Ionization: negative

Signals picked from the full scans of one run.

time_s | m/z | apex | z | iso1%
86 | 272.089 | 9.7e1 | - | -
86 | 250.945 | 4.4e1 | - | -
86 | 358.990 | 3.5e1 | - | -
86 | 307.083 | 3.4e1 | - | -
86 | 232.952 | 2.8e1 | - | -
87 | 540.054 | 3.1e2 | - | -
87 | 685.989 | 4.0e1 | - | -
87 | 248.940 | 3.7e1 | - | -
87 | 316.905 | 3.6e1 | - | -
87 | 246.939 | 3.6e1 | - | -
87 | 315.898 | 2.8e1 | - | -
88 | 438.042 | 2.3e3 | - | -
88 | 1180.178 | 3.8e2 | - | -
88 | 1182.179 | 1.7e2 | - | -
88 | 1099.152 | 1.5e2 | - | -
88 | 374.048 | 1.0e2 | - | -
88 | 683.988 | 1.0e2 | - | -
88 | 680.980 | 5.9e1 | - | -
88 | 111.010 | 5.6e1 | - | -
88 | 317.904 | 4.7e1 | - | -
88 | 404.943 | 4.1e1 | - | -
88 | 1101.153 | 4.1e1 | - | -
88 | 345.909 | 2.9e1 | - | -
89 | 436.688 | 2.2e3 | - | -
89 | 1366.066 | 1.3e3 | 1 | 52
89 | 372.041 | 1.1e3 | - | -
89 | 436.369 | 1.0e3 | 1 | 25
89 | 873.093 | 1.0e3 | - | -
89 | 439.052 | 6.1e2 | - | -
89 | 516.006 | 4.3e2 | - | -
89 | 440.049 | 4.1e2 | - | -
89 | 875.093 | 3.7e2 | - | -
89 | 1364.065 | 2.9e2 | - | -
89 | 561.924 | 2.3e2 | - | -
89 | 926.008 | 2.2e2 | - | -
89 | 421.022 | 1.6e2 | - | -
89 | 565.926 | 1.5e2 | - | -
89 | 1363.054 | 1.4e2 | - | -
89 | 897.072 | 8.4e1 | - | -
89 | 388.041 | 8.4e1 | - | -
89 | 452.042 | 7.2e1 | - | -
89 | 259.015 | 6.5e1 | - | -
90 | 437.050 | 3.0e3 | - | -
90 | 929.015 | 4.2e2 | 1 | 35
90 | 911.048 | 3.4e2 | 1 | 32
90 | 563.926 | 3.0e2 | - | -
90 | 895.072 | 1.7e2 | - | -
90 | 557.928 | 1.4e2 | - | -
90 | 922.014 | 1.4e2 | - | -
90 | 559.930 | 1.3e2 | - | -
90 | 178.018 | 1.2e2 | - | -
90 | 933.017 | 1.1e2 | - | -
90 | 290.985 | 1.1e2 | - | -
90 | 435.591 | 1.0e2 | - | -
90 | 491.963 | 8.7e1 | - | -
90 | 1026.982 | 8.3e1 | - | -
90 | 928.012 | 7.9e1 | - | -
90 | 406.051 | 6.1e1 | - | -
90 | 651.970 | 5.7e1 | - | -
90 | 581.948 | 5.3e1 | - | -
90 | 649.973 | 4.6e1 | - | -
90 | 438.247 | 3.9e1 | - | -
90 | 586.924 | 3.4e1 | - | -
90 | 530.966 | 3.0e1 | - | -
90 | 575.945 | 2.3e1 | - | -
90 | 501.984 | 2.2e1 | - | -
90 | 966.973 | 1.9e1 | - | -
90 | 1029.983 | 1.9e1 | - | -
91 | 537.968 | 4.6e1 | - | -
91 | 495.965 | 2.4e1 | - | -
92 | 493.964 | 8.3e1 | - | -
92 | 122.971 | 3.0e1 | - | -
96 | 128.037 | 4.1e1 | - | -
96 | 607.977 | 2.5e1 | - | -
97 | 400.944 | 6.9e1 | - | -
97 | 156.897 | 5.2e1 | - | -
97 | 164.895 | 5.0e1 | - | -
98 | 402.946 | 2.1e2 | 1 | 19
98 | 115.004 | 1.1e2 | - | -
98 | 286.937 | 1.1e2 | - | -
98 | 162.894 | 9.5e1 | - | -
98 | 159.894 | 5.7e1 | - | -
98 | 161.893 | 4.7e1 | - | -
98 | 257.894 | 3.9e1 | - | -
98 | 198.956 | 3.3e1 | - | -
98 | 170.923 | 3.2e1 | - | -
98 | 302.780 | 2.6e1 | - | -
98 | 244.940 | 2.2e1 | - | -
99 | 160.893 | 7.1e1 | - | -
99 | 284.935 | 6.7e1 | - | -
99 | 288.933 | 4.8e1 | - | -
99 | 258.892 | 4.4e1 | - | -
99 | 248.940 | 4.1e1 | - | -
100 | 432.836 | 2.5e1 | - | -
101 | 158.894 | 4.5e1 | - | -
104 | 161.894 | 4.3e1 | - | -
104 | 306.787 | 2.4e1 | - | -
106 | 146.900 | 2.7e1 | - | -
107 | 436.044 | 2.6e2 | 1 | 20
111 | 611.146 | 5.3e2 | 1 | 27
111 | 667.071 | 1.2e2 | - | -
111 | 669.063 | 5.3e1 | - | -
111 | 664.058 | 3.0e1 | - | -
111 | 140.900 | 1.9e1 | - | -
116 | 450.052 | 2.5e3 | - | -
117 | 506.975 | 3.3e1 | - | -
117 | 553.985 | 3.3e1 | - | -
117 | 146.896 | 1.9e1 | - | -
118 | 451.062 | 1.3e3 | - | -
118 | 452.055 | 1.3e3 | 1 | 19
118 | 386.061 | 2.4e2 | - | -
118 | 957.047 | 2.0e2 | - | -
118 | 505.981 | 1.9e2 | - | -
118 | 507.977 | 1.1e2 | 1 | 21
118 | 551.984 | 8.9e1 | - | -
118 | 939.082 | 5.9e1 | - | -
118 | 923.104 | 3.7e1 | - | -
131 | 246.937 | 2.6e1 | - | -
137 | 536.116 | 9.0e1 | - | -
140 | 250.948 | 3.4e1 | - | -
141 | 122.971 | 3.6e1 | - | -
141 | 247.937 | 1.9e1 | - | -
143 | 509.056 | 4.2e1 | - | -
144 | 159.893 | 4.5e1 | - | -
144 | 305.788 | 1.9e1 | - | -
147 | 246.939 | 2.6e1 | - | -
149 | 246.935 | 2.1e1 | - | -
153 | 479.043 | 2.0e2 | - | -
153 | 463.051 | 1.3e2 | - | -
154 | 477.029 | 1.7e2 | 1 | 30
154 | 250.945 | 2.7e1 | - | -
161 | 160.893 | 5.9e1 | - | -
161 | 144.898 | 2.5e1 | - | -
164 | 302.788 | 2.0e1 | - | -
165 | 158.894 | 3.2e1 | - | -
167 | 246.936 | 2.6e1 | - | -
169 | 479.091 | 1.3e3 | - | -
170 | 478.085 | 2.2e3 | - | -
173 | 161.896 | 2.9e1 | - | -
180 | 144.897 | 2.6e1 | - | -
182 | 306.077 | 1.9e2 | - | -
182 | 161.893 | 3.5e1 | - | -
182 | 304.792 | 2.4e1 | - | -
186 | 436.041 | 2.3e2 | - | -
188 | 250.942 | 2.8e1 | - | -
190 | 246.937 | 2.4e1 | - | -
192 | 784.156 | 2.6e1 | - | -
195 | 248.944 | 3.1e1 | - | -
197 | 161.894 | 3.7e1 | - | -
201 | 494.105 | 4.0e3 | 1 | 19
201 | 428.105 | 5.4e2 | - | -
201 | 619.988 | 3.2e2 | - | -
201 | 613.990 | 1.8e2 | - | -
201 | 618.988 | 1.8e2 | - | -
202 | 492.104 | 4.8e4 | - | -
202 | 448.060 | 1.7e3 | - | -
202 | 449.053 | 1.3e3 | 1 | 23
202 | 463.054 | 1.3e2 | - | -
202 | 122.970 | 4.5e1 | - | -
205 | 250.946 | 2.6e1 | - | -
207 | 248.941 | 2.4e1 | - | -
209 | 523.075 | 9.3e1 | - | -
209 | 146.896 | 2.2e1 | - | -
210 | 159.894 | 4.3e1 | - | -
211 | 164.895 | 3.2e1 | - | -
211 | 455.101 | 2.8e1 | - | -
212 | 755.209 | 9.0e2 | - | -
213 | 250.943 | 2.7e1 | - | -
215 | 140.898 | 2.1e1 | - | -
217 | 473.119 | 4.2e1 | 2 | 41
217 | 248.938 | 2.4e1 | - | -
219 | 1135.274 | 3.0e1 | - | -
220 | 508.098 | 8.1e1 | - | -
222 | 464.109 | 2.2e1 | - | -
223 | 739.212 | 1.2e4 | 1 | 23
223 | 841.140 | 4.5e2 | - | -
223 | 885.104 | 1.8e2 | - | -
223 | 839.135 | 1.5e2 | - | -
223 | 882.106 | 1.2e2 | - | -
223 | 1153.288 | 8.4e1 | 1 | 65
223 | 1135.293 | 5.0e1 | 1 | 69
224 | 473.114 | 3.4e1 | - | -
225 | 450.059 | 3.8e1 | - | -
226 | 648.167 | 2.1e2 | 2 | 62
227 | 1341.344 | 2.7e2 | 1 | 67
227 | 551.177 | 7.3e1 | - | -
228 | 386.119 | 2.2e2 | - | -
228 | 223.062 | 1.4e2 | - | -
232 | 159.892 | 3.8e1 | - | -
232 | 144.894 | 2.5e1 | - | -
234 | 478.068 | 1.0e3 | - | -
234 | 479.065 | 6.3e2 | - | -
234 | 873.167 | 6.1e2 | - | -
234 | 578.984 | 6.1e1 | - | -
234 | 510.062 | 4.8e1 | - | -
235 | 493.061 | 1.9e2 | - | -
235 | 875.169 | 1.6e2 | - | -
237 | 223.064 | 5.7e1 | - | -
237 | 158.894 | 3.2e1 | - | -
237 | 144.898 | 2.5e1 | - | -
